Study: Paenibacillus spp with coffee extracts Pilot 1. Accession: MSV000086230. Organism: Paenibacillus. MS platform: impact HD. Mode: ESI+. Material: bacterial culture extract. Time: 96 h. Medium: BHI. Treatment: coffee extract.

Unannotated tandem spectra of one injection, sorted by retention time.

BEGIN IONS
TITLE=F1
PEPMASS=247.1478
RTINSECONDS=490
166.9802 5
165.0853 8
148.0554 21
124.0530 100
107.0228 12
END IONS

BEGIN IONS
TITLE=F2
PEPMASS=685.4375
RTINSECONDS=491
685.4370 100
519.2572 1
END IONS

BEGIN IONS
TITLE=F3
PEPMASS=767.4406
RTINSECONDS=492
703.4465 2
687.4443 12
686.4405 48
685.4371 100
186.9706 3
104.9545 3
102.0905 8
101.0327 3
END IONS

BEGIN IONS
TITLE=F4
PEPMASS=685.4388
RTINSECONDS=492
685.4382 100
END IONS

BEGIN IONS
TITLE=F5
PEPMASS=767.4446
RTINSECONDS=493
687.4443 13
686.4416 54
685.4375 100
104.9557 2
102.0901 8
END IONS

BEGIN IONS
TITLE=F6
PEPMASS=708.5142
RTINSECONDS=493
705.3833 4
665.4620 2
664.4610 20
663.4543 50
609.3983 8
608.3929 36
607.3900 83
553.3344 11
552.3289 37
551.3268 100
497.2687 9
496.2668 28
495.2638 89
440.1949 3
439.1935 16
383.1326 3
268.9828 3
228.9611 3
214.9472 2
186.9688 9
104.9538 2
END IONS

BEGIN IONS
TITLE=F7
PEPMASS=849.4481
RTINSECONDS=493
687.4420 11
686.4409 46
685.4379 100
186.9710 4
104.9554 4
END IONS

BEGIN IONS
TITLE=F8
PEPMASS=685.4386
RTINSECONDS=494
685.4379 100
END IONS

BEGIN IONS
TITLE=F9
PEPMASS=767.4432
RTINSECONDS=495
687.4451 11
686.4419 49
685.4384 100
102.0909 7
END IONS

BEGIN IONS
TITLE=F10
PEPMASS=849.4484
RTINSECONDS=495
703.4475 2
688.4490 3
687.4451 13
686.4418 49
685.4384 100
186.9701 3
104.9554 5
END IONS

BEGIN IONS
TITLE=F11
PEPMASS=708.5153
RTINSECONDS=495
665.4685 4
664.4567 31
663.4565 62
609.3986 9
608.3953 40
607.3921 83
553.3359 6
552.3300 40
551.3269 93
497.2680 4
496.2656 30
495.2620 100
440.2000 7
439.1969 13
383.1308 3
268.9801 3
254.9629 2
186.9703 7
END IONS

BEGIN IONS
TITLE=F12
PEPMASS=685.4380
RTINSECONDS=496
685.4382 100
END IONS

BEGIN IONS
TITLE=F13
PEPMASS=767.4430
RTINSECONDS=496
687.4415 10
686.4414 55
685.4374 100
102.0907 5
END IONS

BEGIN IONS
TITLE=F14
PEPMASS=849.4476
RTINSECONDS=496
687.4452 11
686.4408 54
685.4385 100
186.9685 5
104.9551 4
END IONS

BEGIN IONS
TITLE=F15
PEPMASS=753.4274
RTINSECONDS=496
687.4430 12
686.4402 53
685.4380 100
88.0719 6
END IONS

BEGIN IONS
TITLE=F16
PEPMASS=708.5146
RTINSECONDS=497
705.3764 2
665.4620 8
664.4588 27
663.4550 60
609.3939 7
608.3930 47
607.3906 85
553.3258 5
552.3297 32
551.3277 98
497.2721 6
496.2668 35
495.2626 100
440.2003 5
439.1962 23
383.1273 3
228.9619 3
186.9709 5
104.9550 5
END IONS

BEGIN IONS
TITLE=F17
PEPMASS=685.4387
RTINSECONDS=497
685.4382 100
END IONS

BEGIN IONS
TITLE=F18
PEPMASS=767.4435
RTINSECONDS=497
687.4451 13
686.4418 51
685.4382 100
102.0907 6
END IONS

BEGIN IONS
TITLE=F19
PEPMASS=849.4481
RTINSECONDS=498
687.4468 11
686.4407 46
685.4381 100
186.9713 4
104.9559 4
END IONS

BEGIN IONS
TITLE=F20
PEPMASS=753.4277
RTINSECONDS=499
687.4453 10
686.4427 44
685.4387 100
88.0723 5
END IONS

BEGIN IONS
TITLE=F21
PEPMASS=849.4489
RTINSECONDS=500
687.4471 10
686.4417 44
685.4383 100
186.9702 3
104.9556 5
END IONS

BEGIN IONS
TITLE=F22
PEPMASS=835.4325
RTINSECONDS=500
688.4476 2
687.4451 11
686.4419 48
685.4380 100
173.0510 3
END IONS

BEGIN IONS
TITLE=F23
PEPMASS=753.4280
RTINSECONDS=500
687.4456 11
686.4427 49
685.4382 100
88.0721 5
END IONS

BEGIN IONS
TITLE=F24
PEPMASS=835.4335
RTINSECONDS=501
687.4442 12
686.4421 53
685.4387 100
END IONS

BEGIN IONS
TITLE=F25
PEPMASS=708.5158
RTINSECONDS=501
665.4631 8
664.4602 26
663.4550 52
609.4016 5
608.3940 42
607.3906 88
553.3328 7
552.3309 48
551.3261 100
497.2651 7
496.2695 35
495.2615 87
440.2038 4
439.1969 18
383.1283 5
186.9692 2
END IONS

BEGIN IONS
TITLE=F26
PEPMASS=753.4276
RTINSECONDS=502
688.4503 2
687.4424 10
686.4420 53
685.4394 100
88.0721 4
END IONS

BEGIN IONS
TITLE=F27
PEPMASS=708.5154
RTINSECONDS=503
665.4595 5
664.4572 24
663.4539 52
609.3968 6
608.3921 43
607.3918 92
553.3329 6
552.3308 39
551.3270 100
497.2708 4
496.2644 39
495.2623 97
441.1996 3
440.2031 7
439.2002 16
196.9687 2
END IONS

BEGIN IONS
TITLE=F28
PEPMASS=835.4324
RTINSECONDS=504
687.4446 10
686.4411 50
685.4377 100
173.0511 2
END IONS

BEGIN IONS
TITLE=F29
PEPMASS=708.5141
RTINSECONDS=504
665.4597 4
664.4586 32
663.4538 49
610.3979 2
609.4015 10
608.3941 38
607.3915 95
553.3372 7
552.3315 40
551.3278 94
497.2686 5
496.2647 34
495.2626 100
440.1942 8
439.1992 24
383.1263 5
268.9767 2
196.9683 3
END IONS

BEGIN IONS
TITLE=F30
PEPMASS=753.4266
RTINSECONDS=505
688.4453 2
687.4457 15
686.4423 51
685.4373 100
88.0720 6
END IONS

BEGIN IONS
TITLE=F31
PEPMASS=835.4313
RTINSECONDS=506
687.4459 12
686.4411 54
685.4375 100
175.0080 3
173.0509 3
END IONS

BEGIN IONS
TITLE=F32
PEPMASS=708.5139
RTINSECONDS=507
665.4667 6
664.4600 28
663.4547 48
609.3998 7
608.3926 38
607.3912 84
559.5151 2
553.3335 11
552.3296 37
551.3284 100
497.2653 7
496.2662 31
495.2627 100
440.2011 3
439.1974 27
383.1396 3
186.9713 2
END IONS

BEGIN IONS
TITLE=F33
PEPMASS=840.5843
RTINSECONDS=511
840.5820 100
837.4559 4
826.3263 3
815.5617 4
804.9642 4
758.0159 4
728.4950 4
700.9756 3
699.4784 4
687.4481 16
686.4440 10
685.4404 5
670.4506 4
641.4319 5
532.3485 4
532.0184 4
512.6746 3
493.3219 3
473.9761 4
438.2801 3
176.9862 5
175.0079 5
END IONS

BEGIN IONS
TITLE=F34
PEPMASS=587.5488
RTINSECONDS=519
587.5496 100
585.5353 16
585.4448 3
520.2628 4
519.2625 17
437.1884 2
318.9067 3
221.9504 3
209.9225 2
186.9696 6
184.8656 2
176.0395 5
172.9538 3
104.9555 4
90.9363 3
END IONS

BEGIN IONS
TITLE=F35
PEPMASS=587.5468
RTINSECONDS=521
587.5469 100
585.5333 17
585.4695 2
585.4418 2
529.8851 2
521.2814 2
520.2607 7
519.2595 14
318.9078 2
196.9683 2
186.9706 2
181.0574 2
176.0376 2
175.0080 2
172.9536 2
104.9554 4
END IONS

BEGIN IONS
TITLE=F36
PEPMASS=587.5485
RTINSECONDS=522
587.5480 100
585.5303 20
585.4487 2
520.2592 6
519.2567 17
282.2654 2
254.9681 2
176.0401 2
104.9556 4
END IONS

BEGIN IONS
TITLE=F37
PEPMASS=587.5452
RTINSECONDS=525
587.5458 100
585.5297 19
585.4438 2
520.2579 5
519.2603 19
186.9673 5
176.0375 3
104.9534 2
END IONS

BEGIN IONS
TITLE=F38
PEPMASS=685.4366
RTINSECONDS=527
685.4362 100
END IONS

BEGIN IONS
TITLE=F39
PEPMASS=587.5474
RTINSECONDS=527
587.5469 100
585.5349 21
565.9094 2
520.2661 6
519.2582 17
223.0737 2
196.9684 3
186.9701 4
176.0401 6
172.9513 3
104.9548 6
64.9333 2
END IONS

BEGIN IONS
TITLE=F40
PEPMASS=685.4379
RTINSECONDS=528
685.4377 100
END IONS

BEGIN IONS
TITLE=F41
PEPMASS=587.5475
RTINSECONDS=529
587.5472 100
585.5276 15
529.8881 2
520.2599 4
519.2563 14
318.9056 3
196.9690 3
176.9870 2
176.0436 2
172.9544 2
END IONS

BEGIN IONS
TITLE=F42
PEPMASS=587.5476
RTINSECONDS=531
587.5460 100
585.5300 13
584.5046 2
520.2566 4
519.2571 13
323.1460 2
196.9662 3
191.0069 2
186.9691 4
176.9883 2
176.0402 3
104.9552 6
END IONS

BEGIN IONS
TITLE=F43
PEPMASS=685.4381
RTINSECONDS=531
685.4373 100
END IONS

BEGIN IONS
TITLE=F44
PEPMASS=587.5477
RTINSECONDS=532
587.5477 100
585.5323 15
585.4492 2
520.2604 6
519.2582 15
311.1308 2
186.9760 2
176.0396 3
172.9526 2
166.9784 3
156.9677 2
104.9552 6
END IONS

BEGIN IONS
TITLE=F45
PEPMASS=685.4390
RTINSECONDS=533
685.4385 100
END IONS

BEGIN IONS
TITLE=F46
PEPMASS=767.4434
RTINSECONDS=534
688.4445 2
687.4453 15
686.4421 51
685.4388 100
615.5812 4
268.9826 2
196.9710 2
186.9698 4
176.0374 3
104.9566 5
102.0901 17
101.0336 5
END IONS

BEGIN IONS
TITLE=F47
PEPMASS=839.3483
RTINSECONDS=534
786.5372 15
699.4705 15
687.4353 25
686.4390 100
685.4342 65
670.9517 14
641.4344 16
629.0933 17
609.4081 19
583.3936 15
532.0199 17
513.0048 24
512.6695 29
493.3277 20
474.3148 20
473.9741 24
455.2983 18
454.9609 17
415.9308 16
396.9138 22
254.9654 18
173.0492 17
END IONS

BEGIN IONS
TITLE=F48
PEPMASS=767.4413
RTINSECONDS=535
765.4299 4
688.4417 3
687.4434 15
686.4401 57
685.4386 100
520.2546 3
519.2568 4
411.1788 3
196.9689 3
186.9697 5
175.0036 3
172.9529 2
104.9566 4
102.0908 18
END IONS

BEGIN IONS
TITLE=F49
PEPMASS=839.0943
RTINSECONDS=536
729.0101 13
699.9788 13
699.4789 12
687.4417 17
686.4388 85
685.4370 100
641.4417 17
583.3982 12
571.0531 16
551.7056 12
532.6885 12
532.3506 13
513.0025 13
512.6656 19
474.3123 16
473.9753 13
467.3059 11
454.9705 13
438.2814 15
342.2037 12
176.0387 11
173.0515 30
END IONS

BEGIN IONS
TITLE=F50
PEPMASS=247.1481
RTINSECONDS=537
189.0903 5
165.0848 10
148.0562 23
124.0530 100
107.0238 9
END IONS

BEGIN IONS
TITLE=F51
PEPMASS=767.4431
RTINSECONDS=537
765.4094 3
703.4500 4
688.4457 2
687.4418 11
686.4431 44
685.4366 100
615.5863 3
519.2593 2
254.9683 2
196.9693 4
186.9686 3
184.8655 2
176.0419 3
104.9556 5
102.0899 13
END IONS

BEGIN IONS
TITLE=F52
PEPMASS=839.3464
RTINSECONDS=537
804.5475 26
758.0278 21
699.4780 20
687.4429 32
686.4442 100
685.4388 77
641.9459 21
641.4329 23
609.4083 21
583.3956 24
570.7174 21
552.0373 21
493.6538 20
493.3203 41
473.9819 36
455.2996 22
438.2832 20
380.2337 21
186.9707 26
175.0072 20
173.0509 23
104.9549 28
END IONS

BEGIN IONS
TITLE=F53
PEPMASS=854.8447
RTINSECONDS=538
854.8441 100
852.5947 8
852.3430 17
852.0868 28
851.8348 24
851.5938 25
851.3300 24
851.0838 11
841.5869 9
840.8369 25
840.5757 48
840.3331 47
840.0891 17
699.4731 8
687.4447 16
686.4382 9
641.4373 15
554.8735 7
513.0037 8
438.2828 7
389.2371 8
186.9708 9
END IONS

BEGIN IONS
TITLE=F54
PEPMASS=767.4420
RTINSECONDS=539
765.4163 4
723.4097 3
688.4401 4
687.4426 11
686.4390 47
685.4366 100
616.5754 3
615.5874 5
519.2615 3
268.9812 7
254.9621 3
186.9716 5
104.9560 6
103.0931 4
102.0901 13
101.0320 3
END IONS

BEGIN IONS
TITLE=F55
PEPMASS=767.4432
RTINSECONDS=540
765.4188 4
688.4490 2
687.4429 11
686.4427 46
685.4376 100
616.5863 3
615.5743 4
520.2629 3
268.9791 2
254.9645 4
186.9711 3
176.0395 4
172.9513 5
104.9537 3
102.0905 12
END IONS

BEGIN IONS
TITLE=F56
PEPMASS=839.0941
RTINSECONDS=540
804.9587 8
804.3625 8
786.5410 12
758.5215 8
729.0103 13
728.4985 9
687.4395 16
686.4396 67
685.4365 100
612.9196 13
612.4063 11
583.3858 12
571.0546 11
525.3389 9
496.3275 11
493.3193 15
473.9749 14
473.3103 9
454.9666 8
435.2820 9
175.1029 8
173.0502 16
END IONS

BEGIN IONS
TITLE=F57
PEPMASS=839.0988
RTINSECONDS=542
836.9670 10
836.5641 11
757.5145 11
687.4444 35
686.4414 100
685.4379 99
641.4308 10
612.4108 11
554.3696 18
532.6885 11
532.3507 19
512.6760 12
493.6580 17
493.3242 22
473.9786 12
438.2795 14
435.2761 11
415.9265 11
268.9806 14
254.9628 11
175.1052 14
173.0489 15
END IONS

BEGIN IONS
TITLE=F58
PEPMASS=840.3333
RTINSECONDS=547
840.3313 100
836.5930 4
825.5746 5
804.7462 3
804.5554 3
687.4452 9
686.4408 13
685.4349 4
670.4664 3
612.4083 4
583.3843 3
551.3627 4
532.3490 5
512.6859 5
493.6593 4
474.3024 3
473.9755 5
415.9318 4
380.2371 3
240.9504 4
228.9666 3
172.9514 4
END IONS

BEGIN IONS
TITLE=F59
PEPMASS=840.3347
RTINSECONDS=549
840.3363 100
758.5172 4
699.4840 4
687.4452 5
686.4447 6
685.4364 4
532.3526 5
513.0049 4
512.6775 8
496.8249 4
493.3221 8
474.3060 4
473.9786 5
454.9544 4
438.2715 5
435.2744 5
415.9337 4
409.2582 4
377.2291 4
228.9610 5
186.9719 6
176.0396 4
END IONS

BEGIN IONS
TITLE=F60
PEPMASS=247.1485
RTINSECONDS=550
184.8648 7
165.0857 11
149.0578 4
148.0562 27
125.0545 3
124.0534 100
107.0230 9
END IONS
